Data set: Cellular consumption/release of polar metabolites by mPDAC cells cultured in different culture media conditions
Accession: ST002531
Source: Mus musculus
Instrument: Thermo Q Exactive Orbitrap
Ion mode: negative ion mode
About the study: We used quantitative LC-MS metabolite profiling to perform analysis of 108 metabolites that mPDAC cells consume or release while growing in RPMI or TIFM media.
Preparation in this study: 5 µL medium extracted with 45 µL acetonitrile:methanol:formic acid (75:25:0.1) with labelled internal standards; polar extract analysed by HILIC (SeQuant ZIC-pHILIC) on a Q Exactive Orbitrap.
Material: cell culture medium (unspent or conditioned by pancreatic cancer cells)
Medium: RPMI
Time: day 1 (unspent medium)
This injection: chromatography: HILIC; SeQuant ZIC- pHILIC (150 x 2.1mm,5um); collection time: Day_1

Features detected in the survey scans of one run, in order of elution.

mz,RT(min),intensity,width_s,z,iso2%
94.985,0.21,2.8e4,15,-,-
662.401,0.27,2.0e4,23,-,-
638.150,0.32,2.5e4,16,-,-
115.004,0.38,2.8e4,9,-,-
424.024,0.38,2.4e4,5,-,-
137.992,0.40,3.2e4,19,-,-
141.925,0.42,3.1e4,7,-,-
94.985,0.42,2.7e4,11,-,-
93.010,0.46,2.2e4,28,-,-
115.004,0.48,4.1e4,10,-,-
865.179,0.48,1.8e4,13,-,-
76.971,0.52,9.6e4,15,-,-
94.978,0.52,3.8e4,32,-,-
638.133,0.54,2.4e4,7,-,-
553.872,0.56,1.9e4,9,-,-
141.925,0.58,3.5e4,18,-,-
424.062,0.62,2.3e4,7,-,-
94.984,0.64,3.1e4,24,-,-
86.000,0.64,2.8e4,18,-,-
76.971,0.66,1.0e5,18,-,-
638.153,0.70,2.4e4,12,-,-
94.993,0.70,2.0e4,6,-,-
462.858,0.72,2.4e4,13,-,-
94.978,0.74,3.1e4,12,-,-
115.922,0.74,2.4e4,13,-,-
553.828,0.74,1.9e4,7,-,-
350.363,0.80,1.8e4,35,-,-
76.971,0.94,1.0e5,11,-,-
115.004,0.94,3.7e4,26,-,-
159.539,0.98,3.0e4,23,-,-
170.083,0.98,1.8e4,57,-,-
668.093,0.98,1.8e4,10,-,-
94.978,1.02,3.0e4,11,-,-
159.535,1.02,2.3e4,9,-,-
553.831,1.02,2.0e4,11,-,-
865.169,1.02,1.9e4,11,-,-
182.962,1.04,3.3e4,12,-,-
184.969,1.04,2.9e4,23,-,-
94.993,1.07,1.8e4,38,-,-
85.005,1.11,2.2e4,10,-,-
104.004,1.15,2.7e4,6,-,-
159.542,1.17,2.8e4,5,-,-
485.137,1.17,2.3e4,69,-,-
115.004,1.21,3.6e4,12,-,-
182.962,1.21,3.2e4,9,-,-
94.985,1.21,2.6e4,22,-,-
83.037,1.23,1.8e4,47,-,-
76.971,1.25,1.1e5,6,-,-
162.961,1.25,2.4e4,35,-,-
638.148,1.27,2.9e4,21,-,-
335.051,1.27,1.8e4,10,-,-
134.974,1.27,1.8e4,11,-,-
94.978,1.33,3.2e4,27,-,-
76.971,1.35,9.9e4,6,-,-
141.925,1.37,3.7e4,47,-,-
865.175,1.39,2.1e4,11,-,-
80.917,1.41,2.7e4,22,-,-
260.931,1.41,2.0e4,17,-,-
184.969,1.47,3.2e4,32,-,-
668.115,1.47,2.0e4,12,-,-
233.976,1.47,2.0e4,18,-,-
462.857,1.47,1.9e4,16,-,-
87.046,1.49,3.1e4,81,-,-
159.541,1.49,3.0e4,11,-,-
341.008,1.49,1.8e4,7,-,-
277.966,1.51,3.0e4,46,-,-
105.937,1.53,4.2e4,57,-,-
107.935,1.53,2.0e4,34,-,-
174.956,1.55,3.4e4,81,-,-
310.904,1.55,1.8e4,51,-,-
76.971,1.57,1.1e5,17,-,-
232.926,1.57,5.9e4,86,-,-
540.835,1.57,1.9e4,18,-,-
411.093,1.63,5.0e4,73,-,-
177.093,1.63,2.0e4,6,-,-
137.941,1.65,2.1e4,8,-,-
154.949,1.67,4.0e4,89,-,-
208.936,1.71,3.5e4,39,-,-
178.967,1.71,2.5e4,8,-,-
76.971,1.75,1.2e5,51,-,-
141.925,1.75,3.9e4,12,-,-
77.015,1.77,7.6e4,13,-,-
116.026,1.77,1.9e4,7,-,-
880.675,1.79,4.7e4,4,-,-
125.901,1.79,3.2e4,5,-,-
133.993,1.79,3.0e4,7,-,-
235.123,1.79,2.3e4,5,-,-
904.695,1.81,1.3e5,11,-,-
824.647,1.81,1.1e5,18,-,-
766.651,1.81,7.0e4,4,-,-
811.645,1.81,6.9e4,4,-,-
479.289,1.81,6.2e4,5,-,-
784.642,1.81,5.7e4,5,-,-
783.629,1.81,4.4e4,6,-,-
796.627,1.83,1.2e5,18,-,-
902.679,1.83,1.2e5,6,-,-
611.496,1.83,9.6e4,5,-,-
133.053,1.83,8.6e4,6,-,-
787.661,1.85,2.1e5,14,-,-
906.710,1.85,1.1e5,12,-,-
239.061,1.87,1.8e5,9,-,-
457.230,1.87,1.8e5,23,-,-
316.183,1.87,1.0e5,8,-,-
74.763,1.87,7.1e4,5,-,-
395.247,1.89,2.1e5,15,-,-
668.709,1.89,1.5e5,13,-,-
387.188,1.89,1.3e5,13,-,-
74.229,1.89,1.1e5,15,-,-
88.799,1.89,1.0e5,15,-,-
436.948,1.89,1.0e5,7,-,-
192.224,1.89,1.0e5,10,-,-
146.693,1.89,8.8e4,5,-,-
751.634,1.91,2.0e5,17,-,-
166.981,1.91,1.4e5,9,-,-
775.626,1.91,1.3e5,13,-,-
77.288,1.91,1.2e5,9,-,-
232.613,1.91,1.2e5,14,-,-
206.158,1.91,1.2e5,10,-,-
238.130,1.91,1.1e5,13,-,-
119.947,1.91,1.1e5,20,-,-
192.244,1.91,1.1e5,7,-,-
130.846,1.91,1.1e5,21,-,-
271.289,1.93,2.0e5,17,-,-
826.663,1.93,1.8e5,20,-,-
250.851,1.93,1.8e5,17,-,-
210.349,1.93,1.7e5,12,-,-
350.363,1.93,1.6e5,15,-,-
797.736,1.93,1.5e5,22,-,-
116.000,1.93,1.4e5,9,-,-
133.055,1.93,1.4e5,15,-,-
360.118,1.93,1.4e5,13,-,-
166.995,1.93,1.4e5,17,-,-
683.500,1.93,1.3e5,12,-,-
92.471,1.93,1.3e5,20,-,-
119.312,1.93,1.2e5,16,-,-
99.418,1.93,1.2e5,19,-,-
115.961,1.93,1.2e5,10,-,-
341.035,1.93,1.2e5,14,-,-
230.305,1.93,1.2e5,17,-,-
108.137,1.93,1.1e5,20,-,-
97.989,1.93,1.1e5,13,-,-
115.603,1.93,1.1e5,21,-,-
179.925,1.93,1.1e5,7,-,-
90.447,1.93,1.1e5,19,-,-
141.647,1.93,1.0e5,10,-,-
176.458,1.93,1.0e5,20,-,-
74.247,1.93,1.0e5,7,-,-
98.834,1.93,1.0e5,17,-,-
173.091,1.93,9.8e4,17,-,-
85.216,1.93,9.6e4,22,-,-
158.588,1.93,9.4e4,13,-,-
74.531,1.93,8.5e4,8,-,-
98.920,1.93,8.0e4,14,-,-
335.051,1.95,2.1e5,9,-,-
523.371,1.95,2.1e5,9,-,-
797.637,1.95,2.0e5,20,-,-
469.737,1.95,1.9e5,17,-,-
668.195,1.95,1.8e5,14,-,-
159.594,1.95,1.8e5,6,-,-
875.669,1.95,1.8e5,25,-,-
138.047,1.95,1.6e5,10,-,-
245.159,1.95,1.6e5,13,-,-
463.974,1.95,1.5e5,9,-,-
341.011,1.95,1.5e5,10,-,-
115.991,1.95,1.4e5,13,-,-
115.996,1.95,1.4e5,16,-,-
261.066,1.95,1.3e5,7,-,-
261.073,1.95,1.3e5,16,-,-
221.007,1.95,1.3e5,19,-,-
463.673,1.95,1.3e5,14,-,-
85.214,1.95,1.3e5,9,-,-
85.213,1.95,1.3e5,14,-,-
585.515,1.95,1.2e5,9,-,-
287.175,1.95,1.2e5,19,-,-
301.903,1.95,1.2e5,19,-,-
437.243,1.95,1.2e5,27,-,-
138.003,1.95,1.2e5,9,-,-
115.958,1.95,1.2e5,15,-,-
327.151,1.95,1.1e5,12,-,-
96.132,1.95,1.1e5,16,-,-
166.918,1.95,1.0e5,14,-,-
115.953,1.95,1.0e5,6,-,-
160.588,1.95,9.9e4,5,-,-
74.248,1.95,9.7e4,20,-,-
85.232,1.95,9.7e4,10,-,-
113.226,1.95,9.5e4,19,-,-
72.690,1.95,9.4e4,12,-,-
166.931,1.95,9.2e4,12,-,-
89.206,1.95,9.1e4,19,-,-
125.903,1.95,9.0e4,20,-,-
73.297,1.95,7.8e4,8,-,-
94.328,1.95,7.3e4,10,-,-
662.409,1.97,1.9e5,16,-,-
159.479,1.97,1.8e5,17,-,-
279.166,1.97,1.6e5,15,-,-
321.213,1.97,1.6e5,17,-,-
464.226,1.97,1.6e5,9,-,-
384.524,1.97,1.5e5,15,-,-
613.547,1.97,1.5e5,10,-,-
206.242,1.97,1.5e5,12,-,-
294.402,1.97,1.5e5,16,-,-
216.295,1.97,1.4e5,17,-,-
115.986,1.97,1.4e5,12,-,-
206.253,1.97,1.4e5,15,-,-
463.935,1.97,1.4e5,12,3,-
436.953,1.97,1.3e5,8,-,-
256.743,1.97,1.3e5,19,-,-
93.007,1.97,1.2e5,16,-,-
150.204,1.97,1.2e5,14,-,-
269.273,1.97,1.2e5,14,-,-
411.493,1.97,1.1e5,17,-,-
162.539,1.97,1.1e5,22,-,-
188.418,1.97,1.1e5,22,-,-
82.637,1.97,1.1e5,19,-,-
85.208,1.97,1.0e5,13,-,-
85.203,1.97,1.0e5,10,-,-
79.106,1.97,1.0e5,16,-,-
74.221,1.97,9.9e4,20,-,-
155.717,1.97,9.8e4,16,-,-
152.923,1.97,9.8e4,15,-,-
86.022,1.97,9.6e4,20,-,-
109.239,1.97,9.4e4,9,-,-
586.769,1.97,9.1e4,20,-,-
94.773,1.97,9.0e4,21,-,-
85.193,1.97,9.0e4,15,-,-
81.553,1.97,8.7e4,14,-,-
85.200,1.97,7.4e4,20,-,-
159.542,1.99,2.1e5,9,-,-
423.942,1.99,1.8e5,14,-,-
353.203,1.99,1.7e5,17,-,-
755.664,1.99,1.7e5,23,-,-
159.597,1.99,1.6e5,15,-,-
668.734,1.99,1.6e5,14,-,-
98.829,1.99,1.6e5,16,-,-
301.241,1.99,1.5e5,16,-,-
168.753,1.99,1.5e5,15,-,-
523.385,1.99,1.4e5,9,-,-
340.837,1.99,1.4e5,10,-,-
104.413,1.99,1.4e5,14,-,-
98.832,1.99,1.4e5,9,-,-
85.250,1.99,1.3e5,13,-,-
128.692,1.99,1.3e5,12,-,-
197.527,1.99,1.3e5,15,-,-
254.238,1.99,1.3e5,12,-,-
85.222,1.99,1.3e5,13,-,-
165.602,1.99,1.3e5,19,-,-
237.871,1.99,1.2e5,13,-,-
184.704,1.99,1.2e5,19,-,-
137.997,1.99,1.2e5,10,-,-
98.838,1.99,1.1e5,19,-,-
74.232,1.99,1.1e5,17,-,-
74.234,1.99,1.1e5,16,-,-
109.794,1.99,1.1e5,15,-,-
149.316,1.99,1.1e5,19,-,-
264.923,1.99,1.0e5,8,-,-
97.521,1.99,9.8e4,13,-,-
205.907,1.99,9.8e4,7,-,-
320.558,1.99,9.8e4,13,-,-
116.004,1.99,9.7e4,19,-,-
121.884,1.99,9.7e4,17,-,-
74.243,1.99,9.7e4,14,-,-
90.031,1.99,9.4e4,13,-,-
93.443,1.99,9.0e4,16,-,-
340.685,1.99,8.9e4,14,-,-
75.477,1.99,8.7e4,22,-,-
78.090,1.99,8.7e4,12,-,-
98.804,1.99,8.1e4,23,-,-
423.932,2.01,1.9e5,17,-,-
138.043,2.01,1.5e5,14,-,-
258.243,2.01,1.4e5,15,-,-
85.210,2.01,1.4e5,14,-,-
144.137,2.01,1.4e5,16,-,-
294.276,2.01,1.3e5,13,-,-
102.876,2.01,1.3e5,15,-,-
98.824,2.01,1.3e5,12,-,-
205.875,2.01,1.3e5,17,-,-
136.086,2.01,1.3e5,19,-,-
115.951,2.01,1.3e5,12,-,-
283.113,2.01,1.2e5,9,-,-
97.521,2.01,9.8e4,13,-,-
687.963,2.01,9.7e4,13,-,-
166.977,2.01,9.4e4,12,-,-
91.041,2.01,9.2e4,26,-,-
71.795,2.01,9.1e4,16,-,-
541.277,2.01,8.8e4,8,-,-
74.844,2.01,8.6e4,17,-,-
70.628,2.01,8.6e4,20,-,-
74.211,2.01,7.2e4,9,-,-
297.246,2.03,2.0e5,17,-,-
553.825,2.03,1.9e5,9,-,-
355.269,2.03,1.7e5,14,-,-
413.200,2.03,1.5e5,17,-,-
586.759,2.03,1.5e5,15,-,-
255.288,2.03,1.3e5,9,-,-
641.410,2.03,1.2e5,12,-,-
211.733,2.03,1.1e5,14,-,-
115.967,2.03,1.1e5,7,-,-
296.292,2.03,1.1e5,20,-,-
373.298,2.03,1.0e5,9,-,-
85.251,2.03,8.7e4,10,-,-
158.589,2.03,6.9e4,14,-,-
96.010,2.05,1.3e5,9,-,-
379.219,2.05,1.2e5,8,-,-
389.240,2.05,1.1e5,15,-,-
92.470,2.05,1.1e5,20,-,-
86.409,2.05,7.0e4,7,-,-
410.224,2.06,2.0e5,20,-,-
269.141,2.06,1.7e5,10,-,-
168.991,2.06,1.6e5,8,-,-
159.599,2.06,1.4e5,8,-,-
340.996,2.06,1.3e5,12,-,-
377.203,2.06,9.2e4,10,-,-
98.839,2.06,7.2e4,6,-,-
199.172,2.08,1.6e5,13,-,-
464.282,2.08,1.4e5,9,-,-
865.172,2.08,1.4e5,9,-,-
430.201,2.08,1.2e5,8,-,-
455.195,2.08,1.2e5,26,-,-
85.030,2.08,6.0e4,15,-,-
229.056,2.10,1.6e5,9,-,-
604.330,2.10,1.1e5,18,-,-
260.830,2.10,9.2e4,5,-,-
255.209,2.10,9.2e4,9,-,-
350.359,2.10,8.9e4,11,-,-
374.283,2.10,7.5e4,9,-,-
298.241,2.10,7.0e4,16,-,-
556.331,2.12,1.7e5,26,-,-
482.298,2.12,1.3e5,9,-,-
334.904,2.12,9.4e4,8,-,-
375.268,2.12,8.9e4,10,-,-
255.264,2.12,8.3e4,11,-,-
451.257,2.14,1.4e5,36,-,-
499.296,2.14,1.1e5,13,-,-
181.055,2.14,7.3e4,8,-,-
290.999,2.14,5.9e4,9,-,-
194.990,2.14,5.6e4,8,-,-
124.002,2.14,4.1e4,16,-,-
499.358,2.16,1.4e5,20,-,-
188.094,2.16,1.0e5,16,-,-
479.289,2.16,8.6e4,12,-,-
211.733,2.16,6.1e4,11,-,-
708.597,2.16,5.9e4,11,-,-
390.242,2.16,5.9e4,5,-,-
417.270,2.16,5.6e4,13,-,-
582.346,2.18,1.7e5,20,-,-
791.560,2.18,8.1e4,12,-,-
501.374,2.18,5.2e4,14,-,-
424.059,2.20,1.2e5,8,-,-
183.969,2.20,8.8e4,288,-,-
332.908,2.20,8.1e4,6,-,-
464.188,2.20,7.0e4,8,-,-
167.024,2.20,6.0e4,7,-,-
201.024,2.20,5.7e4,11,-,-
85.200,2.20,5.6e4,6,-,-
255.184,2.20,5.3e4,12,-,-
115.977,2.20,5.1e4,11,-,-
271.322,2.20,4.8e4,6,-,-
264.922,2.20,4.8e4,9,-,-
74.215,2.20,4.7e4,8,-,-
463.308,2.20,3.8e4,8,-,-
140.835,2.20,3.3e4,11,-,-
511.224,2.22,1.3e5,25,-,-
165.042,2.22,1.2e5,11,-,-
557.334,2.22,7.5e4,15,-,-
238.110,2.22,5.8e4,19,-,-
221.156,2.22,4.0e4,22,-,-
283.245,2.24,5.8e4,15,-,-
159.480,2.24,5.6e4,13,-,-
115.971,2.24,4.2e4,9,-,-
111.021,2.24,3.5e4,41,-,-
580.329,2.24,3.5e4,6,-,-
98.821,2.24,3.2e4,15,-,-
249.034,2.26,1.6e5,9,-,-
171.140,2.26,1.4e5,16,-,-
77.015,2.26,6.7e4,37,-,-
662.397,2.26,5.7e4,11,-,-
85.194,2.26,5.1e4,12,-,-
340.586,2.26,4.6e4,8,-,-
260.888,2.26,4.0e4,9,-,-
136.045,2.26,3.4e4,19,-,-
137.968,2.26,3.2e4,11,-,-
150.204,2.26,3.0e4,9,-,-
129.020,2.28,6.0e4,11,-,-
140.920,2.28,5.0e4,14,-,-
604.401,2.28,4.4e4,14,-,-
136.087,2.28,4.3e4,14,-,-
138.019,2.28,4.0e4,12,-,-
385.318,2.28,3.6e4,11,-,-
188.473,2.28,3.5e4,6,-,-
464.156,2.28,3.4e4,11,-,-
88.799,2.28,2.9e4,8,-,-
403.023,2.30,4.7e4,9,-,-
138.039,2.30,2.4e4,9,-,-
148.954,2.32,2.0e5,12,-,-
143.109,2.32,2.0e5,13,-,-
510.227,2.32,5.1e4,9,-,-
211.099,2.32,4.3e4,17,-,-
244.966,2.32,4.1e4,15,-,-
104.413,2.32,3.1e4,14,-,-
74.217,2.32,2.5e4,12,-,-
